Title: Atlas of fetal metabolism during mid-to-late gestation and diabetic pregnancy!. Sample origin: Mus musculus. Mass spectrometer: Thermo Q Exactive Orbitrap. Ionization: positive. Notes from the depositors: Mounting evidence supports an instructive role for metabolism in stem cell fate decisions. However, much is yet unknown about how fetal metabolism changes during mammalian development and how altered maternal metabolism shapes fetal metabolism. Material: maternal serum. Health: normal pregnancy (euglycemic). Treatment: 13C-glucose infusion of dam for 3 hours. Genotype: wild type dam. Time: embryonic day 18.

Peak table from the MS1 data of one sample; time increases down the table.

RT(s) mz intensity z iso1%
418 367.133 9.9e4 - -
418 360.148 9.5e4 - -
418 161.091 8.9e4 - -
418 216.086 8.5e4 - -
418 102.066 7.6e4 - -
418 222.058 6.6e4 - -
418 410.121 5.8e4 - -
418 313.045 5.5e4 - -
418 212.137 4.5e4 - -
421 318.128 1.9e5 - -
421 324.148 1.7e5 - -
421 212.177 1.4e5 - -
421 358.196 1.3e5 - -
421 247.139 1.2e5 - -
421 263.073 1.2e5 - -
421 156.063 1.0e5 - -
421 212.010 1.0e5 - -
421 427.048 1.0e5 - -
421 319.132 6.9e4 - -
421 230.185 6.1e4 - -
421 189.086 5.1e4 - -
421 203.102 5.1e4 - -
424 178.058 3.7e5 - -
424 367.163 2.1e5 - -
424 311.144 1.6e5 - -
424 219.133 1.4e5 - -
424 82.052 1.4e5 - -
424 304.149 1.2e5 - -
424 735.231 6.2e4 - -
424 245.112 4.4e4 - -
424 407.094 3.7e4 - -
427 156.130 3.8e5 - -
427 156.068 2.5e5 - -
427 132.049 1.9e5 - -
427 397.120 1.9e5 - -
427 494.196 1.4e5 - -
427 156.089 1.1e5 - -
427 391.099 9.4e4 - -
427 112.087 5.9e4 - -
427 250.098 5.3e4 - -
427 111.055 4.5e4 - -
430 343.152 3.9e5 1 16
430 204.055 3.2e5 - -
430 205.059 2.0e5 - -
430 290.099 1.3e5 - -
430 106.086 8.8e4 - -
430 403.140 8.7e4 - -
430 389.134 8.6e4 - -
430 154.047 8.3e4 - -
430 244.078 7.4e4 - -
430 392.103 6.1e4 - -
430 413.094 4.3e4 - -
433 245.079 2.5e5 - -
433 86.060 2.1e5 - -
433 114.055 1.8e5 - -
433 270.117 1.6e5 - -
433 284.079 1.5e5 - -
433 263.122 1.5e5 - -
433 276.137 1.4e5 - -
433 90.046 1.3e5 - -
433 464.185 8.1e4 - -
433 225.046 7.9e4 - -
433 90.044 7.6e4 - -
433 233.112 6.7e4 - -
433 228.097 4.4e4 - -
436 311.134 3.6e5 - -
436 312.138 3.3e5 - -
436 773.074 3.0e5 - -
436 523.046 3.0e5 - -
436 90.065 2.5e5 - -
436 398.031 1.9e5 - -
436 90.077 1.6e5 - -
436 72.055 1.3e5 - -
436 257.079 1.0e5 - -
436 103.123 9.0e4 - -
436 90.050 4.9e4 - -
439 590.111 3.4e5 - -
439 343.163 3.2e5 - -
439 715.125 2.4e5 - -
439 314.145 1.5e5 - -
439 87.079 1.3e5 - -
439 91.052 1.1e5 - -
439 775.070 8.0e4 - -
442 376.049 1.8e5 - -
442 72.056 1.6e5 - -
442 126.037 1.5e5 - -
442 126.006 1.4e5 - -
442 125.984 1.3e5 - -
442 93.041 5.9e4 - -
442 91.286 5.3e4 - -
445 147.067 3.9e5 - -
445 130.089 2.1e5 - -
445 217.129 1.5e5 - -
445 501.063 1.4e5 - -
445 253.031 1.1e5 - -
445 278.145 1.1e5 - -
445 177.123 1.0e5 - -
445 102.091 4.2e4 - -
448 189.123 2.7e5 - -
448 147.064 2.5e5 - -
